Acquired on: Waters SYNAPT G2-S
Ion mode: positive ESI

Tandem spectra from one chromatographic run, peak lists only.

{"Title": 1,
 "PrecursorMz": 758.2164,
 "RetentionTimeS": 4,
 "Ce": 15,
 "peakList": {"758.2214": 13, "505.0984": 5, "504.1052": 6, "503.1035": 14, "431.0823": 6, "429.0918": 6, "429.0825": 8, "415.0322": 20, "355.0672": 12, "342.0179": 7, "341.0157": 54, "326.9637": 19, "324.9865": 6, "283.0496": 14, "282.0514": 29, "281.0497": 100, "266.9963": 7, "222.0847": 7, "221.0835": 22, "207.0323": 22, "149.0449": 8, "147.0651": 21}}

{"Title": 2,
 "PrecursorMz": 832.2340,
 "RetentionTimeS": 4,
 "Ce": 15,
 "peakList": {"832.2462": 7, "832.2280": 13, "503.1013": 7, "429.0826": 11, "415.0324": 14, "400.9800": 12, "357.0661": 17, "356.0704": 27, "356.0597": 6, "355.0680": 100, "342.0150": 14, "341.0150": 32, "326.9628": 8, "282.0493": 26, "281.0492": 88, "268.0005": 7, "266.9972": 31, "223.0822": 8, "222.0847": 9, "221.0829": 40, "207.0316": 14, "147.0651": 17}}

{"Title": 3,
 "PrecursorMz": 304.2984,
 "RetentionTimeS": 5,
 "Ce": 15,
 "peakList": {"304.2968": 100, "288.1608": 5, "266.9955": 4, "265.0182": 6, "262.1802": 10, "260.1628": 5, "250.9658": 8, "246.1877": 7, "245.1501": 4, "213.2434": 4, "213.2367": 14, "212.2379": 74, "212.0812": 8, "205.0140": 6, "200.1038": 6, "190.0845": 4, "189.0975": 5, "188.1100": 4, "173.8732": 6, "166.1196": 5, "163.0648": 6, "116.9312": 7}}

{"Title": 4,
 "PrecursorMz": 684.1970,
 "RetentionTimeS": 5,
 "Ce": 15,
 "peakList": {"684.2046": 11, "684.1916": 8, "431.0846": 20, "430.0866": 25, "429.0850": 48, "400.9799": 12, "357.0637": 9, "356.0685": 11, "355.0681": 35, "343.0116": 16, "342.0178": 26, "341.0159": 100, "324.9838": 21, "282.0515": 7, "281.0501": 20, "267.9976": 10, "266.9977": 23, "222.0850": 6, "221.0834": 49, "207.0370": 7, "207.0319": 31, "147.0657": 28}}

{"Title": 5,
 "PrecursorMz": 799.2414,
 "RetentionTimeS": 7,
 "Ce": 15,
 "peakList": {"797.5903": 51, "796.2618": 47, "772.5604": 41, "764.8484": 41, "759.0862": 50, "736.2425": 55, "640.0970": 100, "589.1044": 72, "575.9650": 50, "568.0383": 41, "565.4393": 57, "538.4086": 57, "514.1588": 65, "497.1279": 44, "436.7311": 67, "299.6849": 99, "292.2246": 48, "267.9616": 39, "257.8908": 45, "234.1572": 53, "207.7702": 50, "162.9700": 80}}

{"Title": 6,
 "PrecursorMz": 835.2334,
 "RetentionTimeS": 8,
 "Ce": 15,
 "peakList": {"835.2340": 21, "506.1039": 12, "457.2318": 10, "402.9776": 20, "358.0629": 46, "357.0676": 52, "357.0580": 16, "356.0678": 71, "355.0687": 100, "343.0168": 15, "341.0167": 26, "284.0482": 12, "283.0472": 55, "282.0500": 27, "281.0506": 68, "268.9941": 15, "223.0793": 19, "222.0881": 30, "221.0832": 74, "207.0321": 25, "149.0451": 27, "147.0655": 16}}

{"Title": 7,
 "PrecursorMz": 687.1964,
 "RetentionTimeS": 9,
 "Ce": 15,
 "peakList": {"432.0893": 21, "431.0923": 45, "431.0774": 34, "430.0927": 20, "430.0844": 21, "402.9765": 44, "401.9803": 25, "381.4383": 31, "357.0670": 33, "356.0675": 23, "355.0604": 22, "344.0100": 22, "343.0129": 100, "342.0158": 84, "341.0143": 85, "326.9858": 18, "266.9993": 24, "223.0803": 27, "222.0880": 29, "221.0841": 59, "207.0311": 41, "147.0632": 22}}

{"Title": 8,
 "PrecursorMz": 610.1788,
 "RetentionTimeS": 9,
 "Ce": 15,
 "peakList": {"610.1841": 9, "417.0356": 8, "401.9861": 11, "400.9854": 24, "358.0634": 17, "357.0672": 17, "356.0674": 56, "355.0671": 100, "327.9695": 10, "311.1231": 7, "282.0497": 14, "281.0539": 20, "281.0482": 44, "268.9925": 7, "267.9997": 25, "266.9974": 72, "222.0834": 11, "221.0834": 35, "207.0329": 10, "171.1075": 70, "147.8441": 7, "147.0647": 20}}

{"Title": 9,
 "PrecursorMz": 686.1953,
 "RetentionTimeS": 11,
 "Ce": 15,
 "peakList": {"686.1985": 26, "432.0821": 22, "431.0832": 40, "430.0899": 30, "430.0800": 19, "429.0859": 38, "357.0678": 24, "356.0705": 21, "355.0691": 44, "343.0144": 58, "342.0173": 86, "341.0161": 100, "283.0468": 19, "282.0505": 24, "281.0516": 21, "268.9946": 26, "267.9973": 29, "266.9963": 21, "223.0815": 20, "221.0840": 51, "207.0301": 30, "147.0650": 34}}

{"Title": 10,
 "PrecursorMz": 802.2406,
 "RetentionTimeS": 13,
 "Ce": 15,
 "peakList": {"785.6738": 50, "776.6626": 48, "741.7548": 59, "680.5488": 83, "665.4249": 59, "573.2723": 61, "546.4664": 50, "534.4504": 42, "521.4197": 65, "512.6219": 50, "500.4526": 42, "468.0988": 48, "430.7587": 71, "374.6615": 47, "361.2087": 44, "356.6830": 47, "354.7551": 100, "328.9625": 58, "262.7569": 42, "243.1799": 65, "242.8634": 47, "220.1738": 44}}

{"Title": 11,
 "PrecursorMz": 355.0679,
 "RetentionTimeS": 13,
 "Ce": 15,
 "peakList": {"355.0683": 29, "330.3126": 27, "326.9657": 65, "325.9900": 46, "324.9858": 100, "323.0046": 31, "304.7785": 25, "296.2075": 42, "296.1111": 50, "285.0148": 25, "271.2652": 54, "268.9753": 41, "268.0000": 46, "252.9762": 43, "250.9571": 52, "228.1412": 29, "222.9415": 25, "206.9929": 67, "185.9292": 38, "184.1091": 38, "165.0682": 40, "158.0946": 27}}

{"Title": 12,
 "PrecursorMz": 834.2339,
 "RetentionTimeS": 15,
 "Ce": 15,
 "peakList": {"834.2336": 33, "417.0344": 12, "415.0340": 9, "357.0675": 65, "356.0664": 59, "355.0686": 100, "342.0157": 19, "341.0168": 17, "327.9636": 9, "326.9690": 9, "283.0494": 31, "282.0548": 15, "282.0478": 37, "281.0497": 88, "268.9968": 16, "268.0006": 9, "266.9990": 27, "223.0789": 12, "222.0835": 9, "221.0839": 60, "208.0337": 11, "207.0316": 18}}

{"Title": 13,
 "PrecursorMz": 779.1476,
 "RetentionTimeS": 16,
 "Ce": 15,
 "peakList": {"779.1556": 99, "779.1407": 100, "764.9449": 13, "710.7233": 13, "666.2629": 18, "654.2927": 19, "646.3587": 26, "640.0619": 14, "634.8041": 16, "608.7369": 21, "584.7880": 13, "497.4076": 14, "485.7462": 14, "435.1188": 15, "410.2717": 26, "407.3465": 15, "398.3322": 62, "332.3781": 42, "315.0400": 22, "285.2004": 13, "216.0449": 15, "154.0574": 14}}

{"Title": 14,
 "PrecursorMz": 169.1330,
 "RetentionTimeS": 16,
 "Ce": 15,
 "peakList": {"169.1354": 71, "154.0654": 100, "140.8832": 85}}

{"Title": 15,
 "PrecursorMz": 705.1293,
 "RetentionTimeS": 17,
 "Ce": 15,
 "peakList": {"705.1296": 100, "682.0596": 7, "679.3900": 10, "663.6588": 7, "646.5472": 7, "625.7016": 6, "620.4530": 9, "585.3397": 8, "567.5412": 9, "564.0859": 11, "555.2122": 7, "551.5065": 10, "511.8081": 9, "456.6999": 6, "436.3624": 6, "373.1097": 8, "340.3556": 7, "334.8443": 8, "320.3416": 7, "311.2923": 9, "302.8908": 9, "216.0218": 25}}

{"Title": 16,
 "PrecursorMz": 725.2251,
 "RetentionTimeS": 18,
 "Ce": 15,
 "peakList": {"723.4749": 43, "710.1970": 35, "707.6368": 28, "706.4254": 77, "685.4266": 55, "658.8746": 46, "657.6036": 29, "638.4154": 31, "627.2162": 60, "620.2339": 45, "523.4688": 43, "501.2521": 53, "481.4249": 47, "467.4015": 37, "462.4393": 45, "434.7215": 47, "359.2410": 100, "336.0817": 39, "293.1862": 53, "273.0735": 55, "266.9997": 30, "181.0849": 47}}

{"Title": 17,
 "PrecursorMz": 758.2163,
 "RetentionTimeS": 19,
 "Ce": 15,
 "peakList": {"758.2169": 15, "505.1019": 7, "504.1040": 7, "503.1006": 13, "430.0862": 6, "429.0873": 15, "416.0330": 6, "415.0329": 18, "356.0682": 8, "355.0693": 22, "343.0135": 7, "342.0176": 17, "341.0167": 42, "327.9635": 10, "326.9645": 15, "283.0487": 14, "282.0506": 30, "281.0491": 100, "266.9987": 14, "221.0840": 26, "207.0319": 24, "147.0661": 32}}

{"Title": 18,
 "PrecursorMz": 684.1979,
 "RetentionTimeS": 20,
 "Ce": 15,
 "peakList": {"684.1963": 18, "432.0844": 7, "431.0880": 14, "430.0876": 23, "429.0859": 52, "401.9786": 7, "400.9833": 26, "357.0650": 9, "355.0680": 53, "343.0156": 18, "342.0168": 41, "341.0152": 100, "324.9845": 15, "282.0484": 8, "281.0499": 21, "267.9984": 6, "266.9988": 38, "222.0826": 8, "221.0839": 36, "208.0314": 6, "207.0321": 39, "147.0645": 22}}

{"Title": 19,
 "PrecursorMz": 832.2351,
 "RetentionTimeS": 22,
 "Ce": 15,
 "peakList": {"832.2376": 18, "539.6011": 10, "503.1018": 6, "429.0884": 5, "415.0377": 9, "402.9857": 5, "400.9868": 9, "357.0673": 17, "356.0680": 27, "355.0678": 100, "341.0158": 29, "326.9654": 9, "299.0608": 6, "285.0092": 5, "283.0470": 8, "282.0504": 14, "281.0500": 61, "266.9983": 29, "222.0817": 6, "221.0836": 29, "207.0329": 13, "147.0648": 9}}

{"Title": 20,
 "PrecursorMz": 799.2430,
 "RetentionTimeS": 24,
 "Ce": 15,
 "peakList": {"777.8623": 8, "745.3214": 9, "690.1382": 9, "679.1458": 8, "657.1689": 10, "627.2602": 14, "598.1121": 20, "594.5798": 9, "575.9575": 100, "573.3625": 8, "568.6259": 8, "521.5444": 9, "512.3172": 10, "413.8523": 8, "353.9127": 9, "350.2648": 15, "346.2841": 8, "336.2474": 14, "314.6570": 10, "279.2257": 8, "197.9796": 10, "176.1255": 12}}

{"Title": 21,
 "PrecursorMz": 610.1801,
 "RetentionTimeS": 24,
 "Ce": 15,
 "peakList": {"610.1822": 11, "401.9879": 6, "400.9834": 16, "357.0653": 26, "356.0671": 31, "355.0683": 100, "326.9637": 7, "283.0468": 6, "282.0545": 6, "282.0493": 7, "281.0612": 5, "281.0519": 25, "281.0440": 6, "267.9968": 18, "267.0034": 13, "266.9980": 48, "250.9638": 10, "223.0839": 8, "221.0831": 46, "215.1060": 5, "207.0337": 6, "147.0667": 11}}

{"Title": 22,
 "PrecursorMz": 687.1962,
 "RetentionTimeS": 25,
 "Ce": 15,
 "peakList": {"432.0818": 33, "431.0826": 63, "430.0892": 26, "429.0921": 26, "402.9754": 41, "357.0667": 52, "355.0717": 43, "344.0135": 49, "343.0190": 99, "343.0105": 85, "342.0132": 100, "341.0186": 86, "281.0517": 48, "267.9941": 27, "267.0001": 40, "223.0823": 48, "221.0843": 50, "209.0275": 43, "208.0334": 33, "207.0320": 55, "149.0630": 31, "147.0646": 63}}

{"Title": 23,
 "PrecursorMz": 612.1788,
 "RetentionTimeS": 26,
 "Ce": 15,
 "peakList": {"402.9793": 17, "400.9883": 13, "357.0656": 88, "356.0686": 100, "355.0704": 13, "355.0641": 46, "305.2143": 23, "283.0484": 11, "281.0486": 88, "268.9980": 27, "268.0000": 22, "267.0250": 11, "266.9997": 49, "266.9943": 38, "252.9637": 10, "251.9679": 21, "250.9644": 11, "222.0867": 37, "222.0826": 18, "221.0832": 18, "178.8508": 12, "147.0666": 14}}

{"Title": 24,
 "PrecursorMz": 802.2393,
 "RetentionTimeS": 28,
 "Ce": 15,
 "peakList": {"749.5579": 34, "726.8859": 55, "717.0535": 44, "709.3550": 31, "699.3609": 33, "620.1973": 34, "593.6014": 38, "591.9543": 45, "591.0570": 35, "545.3233": 100, "544.1765": 45, "531.3931": 32, "528.5634": 33, "502.3894": 28, "498.7576": 51, "480.7011": 39, "420.3301": 27, "327.1565": 29, "291.7566": 33, "288.0184": 39, "250.8707": 41, "135.9117": 34}}

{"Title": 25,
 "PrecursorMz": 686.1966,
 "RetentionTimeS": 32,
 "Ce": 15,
 "peakList": {"686.1977": 49, "431.0832": 61, "430.0894": 33, "430.0818": 27, "429.0841": 57, "357.0663": 34, "356.0679": 40, "355.0674": 55, "343.0190": 36, "343.0115": 75, "342.0175": 100, "341.0170": 95, "325.9838": 29, "283.0442": 26, "282.0492": 31, "281.0522": 50, "268.9998": 27, "266.9942": 26, "222.0843": 25, "221.0834": 76, "207.0310": 80, "147.0647": 31}}

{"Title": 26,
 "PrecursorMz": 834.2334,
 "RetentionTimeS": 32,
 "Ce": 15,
 "peakList": {"834.2391": 8, "503.1061": 8, "415.0340": 12, "358.0644": 18, "357.0703": 40, "357.0640": 17, "356.0696": 100, "355.0687": 78, "343.0122": 12, "342.0160": 14, "341.0172": 29, "326.9629": 10, "283.0479": 21, "282.0514": 52, "281.0492": 73, "268.9957": 13, "268.0005": 19, "266.9960": 26, "222.0823": 21, "221.0841": 49, "207.0310": 31, "147.0665": 19}}

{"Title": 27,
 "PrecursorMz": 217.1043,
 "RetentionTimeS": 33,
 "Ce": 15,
 "peakList": {"204.1763": 67, "202.0741": 52, "199.1146": 50, "177.0825": 26, "162.0538": 26, "158.1932": 26, "153.0919": 26, "145.0723": 89, "135.0772": 44, "130.0728": 44, "118.9421": 28, "115.0528": 43, "115.0487": 29, "108.0624": 100}}

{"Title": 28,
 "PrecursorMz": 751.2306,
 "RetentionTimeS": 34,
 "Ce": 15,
 "peakList": {"736.0040": 28, "708.6682": 10, "693.1615": 8, "689.7448": 7, "653.4096": 11, "609.0142": 10, "602.8756": 14, "557.1358": 14, "549.8660": 25, "535.5223": 9, "532.4610": 14, "510.5989": 9, "494.4235": 7, "487.0104": 10, "456.3824": 10, "442.6717": 11, "367.1091": 7, "358.7681": 15, "255.1884": 8, "176.8747": 9, "135.1155": 15, "115.9222": 100}}

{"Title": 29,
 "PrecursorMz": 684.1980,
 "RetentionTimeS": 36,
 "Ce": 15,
 "peakList": {"684.1965": 18, "431.0817": 8, "430.0892": 19, "429.0862": 44, "401.9843": 9, "400.9824": 7, "357.0681": 8, "356.0670": 10, "355.0679": 30, "343.0114": 14, "342.0211": 9, "342.0145": 24, "341.0167": 100, "324.9844": 15, "281.0526": 14, "268.9987": 6, "268.0008": 7, "266.9984": 25, "222.0831": 10, "221.0849": 39, "207.0326": 31, "147.0656": 25}}

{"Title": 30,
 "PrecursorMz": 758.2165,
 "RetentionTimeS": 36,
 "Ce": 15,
 "peakList": {"758.2152": 13, "503.1019": 12, "431.0858": 6, "430.0856": 10, "429.0894": 12, "415.0332": 14, "356.0697": 7, "355.0674": 11, "343.0158": 9, "342.0155": 14, "341.0168": 39, "326.9651": 16, "283.0534": 6, "283.0466": 11, "282.0508": 21, "281.0500": 100, "266.9985": 11, "265.0203": 6, "221.0845": 31, "207.0316": 23, "149.0445": 7, "147.0648": 20}}

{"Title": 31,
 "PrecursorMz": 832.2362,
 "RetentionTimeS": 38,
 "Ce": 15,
 "peakList": {"832.2291": 23, "429.0850": 12, "416.0376": 6, "415.0323": 11, "400.9872": 7, "357.0650": 14, "356.0720": 20, "356.0648": 18, "355.0683": 100, "343.0132": 12, "341.0174": 34, "326.9680": 9, "283.0476": 8, "282.0493": 21, "281.0505": 68, "266.9984": 26, "225.0428": 6, "222.0846": 9, "221.0837": 49, "207.0316": 21, "149.0426": 10, "147.0639": 6}}

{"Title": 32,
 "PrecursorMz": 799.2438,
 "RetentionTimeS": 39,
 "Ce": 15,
 "peakList": {"723.4526": 34, "720.1636": 27, "709.7799": 100, "619.1581": 41, "611.5327": 29, "610.7300": 31, "582.2018": 45, "575.9829": 34, "574.2806": 38, "561.2377": 43, "517.0460": 27, "474.5310": 31, "418.9213": 27, "399.6626": 35, "331.2160": 29, "298.8618": 30, "249.2981": 29, "234.9954": 25, "228.1591": 36, "157.9195": 31, "138.0442": 27, "133.1501": 68}}

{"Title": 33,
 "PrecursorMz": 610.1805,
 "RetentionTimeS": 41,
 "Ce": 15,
 "peakList": {"415.0341": 9, "401.9839": 14, "400.9855": 26, "358.0668": 10, "357.0674": 31, "356.0715": 39, "355.0674": 100, "341.0144": 6, "327.9664": 7, "326.9677": 6, "283.0434": 7, "282.0489": 6, "281.0512": 60, "268.9951": 11, "267.9985": 13, "266.9974": 85, "222.0853": 13, "221.0890": 7, "221.0822": 32, "207.0346": 7, "149.0441": 8, "147.0650": 17}}

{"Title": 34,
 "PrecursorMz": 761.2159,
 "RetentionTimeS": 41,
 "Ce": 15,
 "peakList": {"761.2146": 21, "431.0864": 31, "415.0356": 16, "357.0624": 21, "356.0636": 19, "355.0658": 25, "343.0168": 41, "342.0167": 28, "341.0181": 53, "328.9634": 21, "284.0482": 48, "283.0516": 35, "283.0446": 40, "282.0491": 48, "281.0508": 100, "267.0202": 16, "267.0006": 14, "222.0820": 14, "221.0849": 37, "208.0329": 17, "149.0452": 25, "147.0665": 17}}

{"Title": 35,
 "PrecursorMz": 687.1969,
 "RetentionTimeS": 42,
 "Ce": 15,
 "peakList": {"433.0803": 34, "431.0923": 19, "431.0829": 57, "430.0880": 55, "429.0865": 18, "357.0710": 40, "345.0160": 22, "344.0133": 40, "343.0158": 100, "343.0055": 24, "342.0188": 62, "341.0174": 36, "341.0110": 18, "326.9807": 25, "283.0512": 40, "281.0529": 55, "268.9993": 21, "266.9984": 40, "222.0835": 33, "221.0854": 26, "208.0338": 22, "149.0466": 21}}

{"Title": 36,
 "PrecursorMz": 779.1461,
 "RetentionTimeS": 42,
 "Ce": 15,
 "peakList": {"779.1493": 100, "723.6233": 6, "691.9254": 6, "679.2330": 6, "674.8637": 8, "668.5726": 7, "666.3408": 5, "633.4883": 7, "536.4739": 6, "522.4541": 5, "509.4574": 13, "485.6937": 6, "415.9671": 9, "382.3912": 7, "357.0630": 6, "327.2516": 14, "294.2276": 8, "268.9963": 6, "191.1779": 7, "166.9523": 7, "151.1450": 8, "112.0756": 9}}

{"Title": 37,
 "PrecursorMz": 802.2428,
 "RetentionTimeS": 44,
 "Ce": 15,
 "peakList": {"789.0552": 40, "760.7332": 40, "732.1901": 24, "715.4746": 25, "647.2471": 65, "645.9293": 100, "611.0563": 29, "534.0067": 27, "523.9981": 25, "510.5569": 22, "503.1850": 33, "429.2740": 22, "428.9884": 34, "358.1893": 22, "357.8049": 30, "341.3026": 28, "311.2925": 26, "304.3011": 29, "283.2658": 24, "212.7688": 22, "160.9003": 28, "158.9928": 27}}

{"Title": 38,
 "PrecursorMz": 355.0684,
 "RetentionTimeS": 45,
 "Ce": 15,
 "peakList": {"341.2030": 23, "341.0224": 32, "339.1867": 23, "338.3283": 17, "326.9630": 21, "325.9797": 21, "325.3265": 34, "324.9882": 56, "324.3245": 23, "304.0213": 37, "300.0288": 17, "285.0116": 20, "281.0478": 25, "267.9978": 27, "267.0012": 100, "250.9675": 54, "238.1513": 17, "225.1680": 18, "208.8890": 25, "198.1323": 22, "125.0587": 17, "121.0899": 23}}

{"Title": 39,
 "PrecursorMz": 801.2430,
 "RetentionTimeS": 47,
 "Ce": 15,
 "peakList": {"792.0778": 54, "758.4883": 66, "643.9480": 79, "640.8922": 57, "623.6971": 51, "604.3861": 87, "539.0817": 65, "525.5969": 53, "522.5654": 53, "463.1074": 52, "458.0186": 85, "421.2028": 50, "411.3242": 49, "406.2586": 60, "361.1523": 53, "298.1617": 100, "285.2350": 92, "273.7941": 64, "248.2778": 64, "197.1957": 76, "173.9424": 67, "151.0796": 55}}

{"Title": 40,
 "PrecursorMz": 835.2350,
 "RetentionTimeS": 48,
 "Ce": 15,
 "peakList": {"835.2325": 35, "415.0335": 20, "358.0701": 38, "357.0719": 50, "357.0639": 27, "356.0651": 33, "355.0676": 100, "343.0152": 42, "341.0152": 37, "283.0539": 36, "283.0444": 42, "282.0507": 53, "281.0493": 96, "268.9948": 31, "266.9998": 51, "223.0824": 22, "222.0866": 46, "221.0851": 77, "209.0286": 22, "207.0313": 45, "148.0647": 15, "147.0670": 19}}

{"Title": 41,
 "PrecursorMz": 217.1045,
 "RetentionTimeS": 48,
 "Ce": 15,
 "peakList": {"189.0800": 19, "187.1005": 35, "179.0848": 24, "178.1337": 15, "178.0714": 38, "174.1888": 20, "174.1271": 40, "172.0956": 18, "170.0687": 46, "149.0641": 24, "133.0169": 29, "124.0851": 25, "117.0682": 24, "115.0500": 15, "114.1524": 19, "107.0649": 100}}

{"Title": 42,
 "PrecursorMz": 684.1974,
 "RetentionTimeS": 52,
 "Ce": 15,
 "peakList": {"684.1955": 17, "431.0859": 22, "430.0874": 25, "429.0915": 17, "429.0846": 39, "400.9827": 19, "359.0268": 7, "356.0685": 11, "355.0676": 40, "344.0150": 6, "343.0140": 10, "342.0172": 35, "341.0169": 100, "324.9882": 9, "282.0511": 8, "281.0504": 41, "266.9987": 33, "222.0845": 8, "221.0836": 36, "207.0322": 29, "149.0441": 7, "147.0659": 21}}

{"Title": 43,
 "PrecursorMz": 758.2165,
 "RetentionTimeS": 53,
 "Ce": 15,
 "peakList": {"758.2201": 15, "503.1064": 14, "431.0827": 6, "430.0871": 8, "429.0858": 18, "416.0310": 6, "415.0349": 16, "357.0692": 5, "355.0692": 18, "343.0168": 7, "342.0183": 15, "341.0172": 38, "326.9660": 16, "324.9862": 5, "283.0516": 6, "283.0444": 6, "282.0511": 19, "281.0503": 100, "266.9960": 8, "221.0843": 23, "207.0329": 20, "147.0660": 15}}

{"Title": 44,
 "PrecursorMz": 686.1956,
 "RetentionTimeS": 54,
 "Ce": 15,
 "peakList": {"686.1964": 14, "432.0855": 20, "431.0824": 41, "430.0826": 20, "429.0826": 20, "402.9760": 23, "357.0670": 26, "356.0648": 17, "355.0681": 40, "344.0180": 19, "343.0134": 81, "342.0167": 100, "341.0170": 78, "282.0501": 17, "281.0540": 15, "267.9997": 17, "266.9995": 26, "223.0820": 16, "221.0883": 23, "221.0838": 36, "207.0322": 36, "147.0651": 22}}

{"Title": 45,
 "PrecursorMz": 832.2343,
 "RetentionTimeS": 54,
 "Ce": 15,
 "peakList": {"832.2435": 15, "429.0854": 11, "417.0294": 4, "416.0324": 4, "415.0335": 9, "400.9835": 9, "357.0678": 12, "356.0687": 28, "355.0688": 100, "343.0099": 4, "342.0203": 8, "341.0166": 23, "326.9666": 6, "283.0487": 8, "282.0500": 12, "281.0497": 60, "267.9996": 7, "266.9981": 28, "222.0862": 8, "221.0848": 60, "207.0316": 6, "147.0653": 16}}

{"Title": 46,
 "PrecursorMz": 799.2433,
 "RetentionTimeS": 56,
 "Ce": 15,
 "peakList": {"771.6204": 100, "764.6595": 67, "750.2195": 46, "732.8098": 71, "670.5652": 99, "643.4832": 65, "630.5126": 48, "610.1159": 45, "566.5307": 57, "518.7036": 87, "491.5718": 65, "424.9833": 67, "406.4825": 43, "375.7998": 58, "364.2265": 54, "313.2693": 52, "295.1057": 62, "280.2455": 49, "263.1749": 61, "227.1759": 48, "184.0730": 58, "130.9080": 61}}

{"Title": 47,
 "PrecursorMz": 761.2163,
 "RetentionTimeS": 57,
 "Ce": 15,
 "peakList": {"761.2210": 13, "761.2079": 17, "431.0849": 14, "417.0267": 24, "415.0295": 11, "357.0668": 13, "355.0711": 11, "343.0118": 19, "342.0173": 38, "341.0174": 34, "283.0546": 11, "283.0483": 44, "283.0390": 11, "282.0515": 83, "281.0504": 100, "268.9959": 15, "266.9961": 14, "221.0839": 38, "207.0340": 12, "163.1298": 31, "149.0463": 13, "147.0660": 44}}

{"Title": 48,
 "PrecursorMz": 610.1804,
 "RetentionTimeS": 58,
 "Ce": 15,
 "peakList": {"415.0328": 16, "402.9799": 6, "401.9802": 7, "400.9827": 34, "357.0776": 7, "357.0676": 26, "356.0701": 38, "355.0693": 100, "327.9666": 6, "283.0457": 15, "281.0538": 38, "281.0477": 19, "266.9993": 66, "266.9941": 22, "265.0173": 7, "248.9858": 7, "223.0794": 8, "221.0852": 20, "221.0802": 10, "207.0341": 7, "189.0004": 23, "147.0655": 21}}

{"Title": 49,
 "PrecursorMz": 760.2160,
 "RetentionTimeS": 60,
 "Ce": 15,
 "peakList": {"760.2130": 11, "504.1061": 17, "503.1035": 12, "430.0832": 18, "417.0323": 13, "415.0365": 16, "355.0680": 23, "343.0110": 15, "342.0163": 21, "341.0150": 42, "326.9632": 27, "295.1037": 11, "284.0479": 15, "283.0485": 39, "282.0506": 59, "281.0504": 100, "267.9965": 16, "266.9978": 22, "222.0829": 14, "221.0830": 33, "207.0316": 23, "147.0661": 40}}

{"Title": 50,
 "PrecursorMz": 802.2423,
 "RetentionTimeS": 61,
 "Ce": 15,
 "peakList": {"783.9273": 35, "775.6600": 100, "768.7159": 44, "754.4328": 56, "732.4593": 43, "713.2562": 40, "686.7970": 40, "635.0092": 47, "614.2090": 44, "612.9927": 38, "550.0570": 41, "467.3026": 59, "455.8368": 35, "446.9076": 39, "426.5076": 50, "382.3507": 44, "356.0653": 40, "341.9746": 36, "291.9910": 81, "282.9292": 63, "260.7601": 52, "222.7408": 42}}

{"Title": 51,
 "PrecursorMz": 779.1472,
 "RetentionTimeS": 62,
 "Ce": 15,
 "peakList": {"779.1415": 100, "764.5478": 7, "685.3469": 4, "682.8662": 6, "681.3367": 4, "678.5228": 4, "663.4005": 6, "631.5134": 4, "521.4680": 5, "521.4475": 5, "499.1580": 8, "470.9645": 6, "443.2653": 5, "392.1974": 4, "390.7402": 4, "379.0529": 7, "366.0682": 4, "353.9392": 3, "258.8675": 9, "250.7738": 4, "250.0788": 3, "128.9046": 5}}

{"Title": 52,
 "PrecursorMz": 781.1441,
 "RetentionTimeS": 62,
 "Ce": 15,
 "peakList": {"781.1446": 100, "754.4026": 6, "734.3688": 6, "703.7966": 8, "698.5059": 6, "556.7251": 8, "537.4824": 7, "523.4611": 8, "509.4623": 9, "509.4461": 12, "497.4398": 13, "496.4347": 10, "462.1530": 9, "455.1794": 6, "445.3469": 6, "382.2503": 7, "342.1476": 7, "339.2827": 6, "288.2049": 6, "184.0736": 9, "114.8947": 10, "112.8963": 6}}

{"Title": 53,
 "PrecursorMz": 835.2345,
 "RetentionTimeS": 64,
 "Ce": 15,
 "peakList": {"835.2353": 28, "682.4270": 14, "417.0337": 16, "358.0673": 22, "357.0663": 97, "356.0659": 78, "355.0681": 100, "343.0132": 35, "342.0167": 33, "341.0134": 14, "283.0485": 58, "283.0414": 18, "282.0508": 33, "281.0509": 58, "268.9960": 18, "267.9977": 24, "267.0001": 28, "223.0783": 14, "222.0840": 16, "221.0829": 85, "207.0314": 16, "147.0653": 27}}

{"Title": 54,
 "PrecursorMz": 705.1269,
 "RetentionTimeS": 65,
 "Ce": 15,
 "peakList": {"705.1271": 100, "684.1372": 11, "678.6575": 17, "676.4845": 14, "648.2106": 10, "591.5317": 21, "577.9769": 14, "572.7003": 10, "568.3221": 12, "535.8704": 13, "455.0626": 11, "448.4105": 10, "415.3278": 16, "402.4342": 15, "340.3813": 10, "282.0565": 16, "243.9147": 14, "233.9854": 10, "229.7968": 14, "188.1286": 17, "179.0648": 11, "120.9977": 49}}

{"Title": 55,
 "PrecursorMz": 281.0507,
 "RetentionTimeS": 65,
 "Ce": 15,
 "peakList": {"268.1472": 43, "266.9926": 43, "265.0189": 100, "251.9995": 50, "250.9691": 79, "248.9953": 68, "248.9856": 52, "240.9497": 57, "234.1790": 48, "226.0439": 53, "222.9369": 86, "205.0194": 65, "202.0480": 57, "191.0039": 44, "179.0002": 59, "177.1137": 40, "170.0796": 41, "154.0226": 31, "148.1108": 40, "124.8947": 45, "113.0785": 31, "106.0623": 51}}

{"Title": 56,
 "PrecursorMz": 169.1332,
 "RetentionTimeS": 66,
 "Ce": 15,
 "peakList": {"169.1348": 100, "143.0837": 64, "137.0804": 42, "128.0590": 32, "119.0157": 42}}

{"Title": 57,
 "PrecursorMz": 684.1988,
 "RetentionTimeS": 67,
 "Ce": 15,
 "peakList": {"684.1991": 18, "431.0880": 16, "430.0887": 10, "430.0798": 7, "429.0869": 50, "400.9884": 6, "357.0625": 5, "356.0694": 15, "355.0701": 24, "343.0213": 8, "343.0105": 9, "342.0167": 30, "341.0170": 100, "324.9848": 15, "282.0496": 6, "281.0506": 22, "266.9985": 28, "223.0825": 5, "222.0842": 11, "221.0851": 40, "207.0322": 35, "147.0645": 15}}

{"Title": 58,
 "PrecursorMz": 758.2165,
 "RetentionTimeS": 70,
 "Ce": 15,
 "peakList": {"758.2099": 7, "504.1117": 7, "503.1051": 19, "430.0866": 7, "429.0849": 13, "415.0355": 15, "355.0703": 14, "343.0167": 9, "342.0172": 18, "341.0167": 40, "326.9631": 12, "324.9861": 7, "283.0529": 7, "283.0435": 8, "282.0511": 24, "281.0499": 100, "266.9980": 10, "221.0835": 27, "207.0314": 17, "149.0458": 7, "147.0684": 8, "147.0648": 17}}

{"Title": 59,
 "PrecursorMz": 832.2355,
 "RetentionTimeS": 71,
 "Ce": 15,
 "peakList": {"832.2336": 36, "430.0868": 9, "429.0827": 11, "415.0344": 11, "400.9812": 11, "357.0667": 22, "356.0691": 52, "355.0699": 95, "355.0636": 44, "342.0215": 10, "341.0163": 31, "283.0473": 12, "282.0510": 26, "281.0483": 100, "268.0000": 18, "266.9980": 28, "223.0813": 10, "222.0839": 19, "221.0833": 65, "207.0323": 18, "169.1320": 15, "147.0657": 25}}

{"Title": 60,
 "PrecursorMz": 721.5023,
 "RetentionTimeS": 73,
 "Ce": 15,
 "peakList": {"721.5023": 100, "663.4491": 4, "617.9007": 4, "607.3829": 5, "574.3732": 2, "544.6799": 3, "533.3244": 3, "495.2661": 5, "495.2570": 4, "367.2602": 4, "341.3224": 6, "340.3199": 45, "325.7188": 4, "285.1840": 3, "284.2695": 2, "283.2613": 17, "227.2017": 5, "227.1380": 4, "216.1218": 11, "202.1064": 7, "123.1154": 6, "102.0918": 8}}

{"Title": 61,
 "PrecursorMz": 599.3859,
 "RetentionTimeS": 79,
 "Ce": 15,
 "peakList": {"599.3880": 100, "567.3636": 2, "500.2961": 2, "386.2733": 3, "385.2681": 8, "376.2643": 3, "376.2537": 6, "302.1964": 3, "299.2031": 5, "298.2001": 17, "242.1382": 4, "226.1803": 2, "217.1259": 6, "216.1229": 41, "209.1513": 3, "202.1068": 8, "185.1717": 3, "184.1698": 15, "159.0660": 12, "123.1179": 5, "115.0384": 3, "102.0915": 18}}

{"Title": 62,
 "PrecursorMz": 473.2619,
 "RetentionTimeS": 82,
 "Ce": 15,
 "peakList": {"383.4003": 28, "369.1354": 34, "363.1772": 83, "363.1638": 32, "361.1874": 43, "357.0226": 80, "347.1760": 54, "307.1117": 54, "307.1007": 31, "305.1486": 30, "293.2315": 35, "292.1152": 27, "283.2613": 28, "275.1430": 43, "262.1533": 30, "251.0502": 100, "251.0443": 95, "240.1415": 26, "184.0763": 30, "177.0898": 29, "165.0466": 45, "110.0614": 30}}

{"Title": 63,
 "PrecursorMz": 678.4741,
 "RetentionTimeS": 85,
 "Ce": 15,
 "peakList": {"678.4735": 17, "664.4551": 19, "663.4505": 56, "661.4447": 5, "608.3887": 17, "607.3850": 49, "601.4703": 5, "552.3246": 13, "551.3270": 42, "551.3158": 17, "496.2650": 28, "495.2621": 100, "440.2080": 8, "440.1947": 5, "439.2004": 78, "384.1425": 4, "383.1408": 45, "327.0807": 5, "327.0736": 10, "291.2323": 8, "248.2099": 6, "247.2046": 6}}
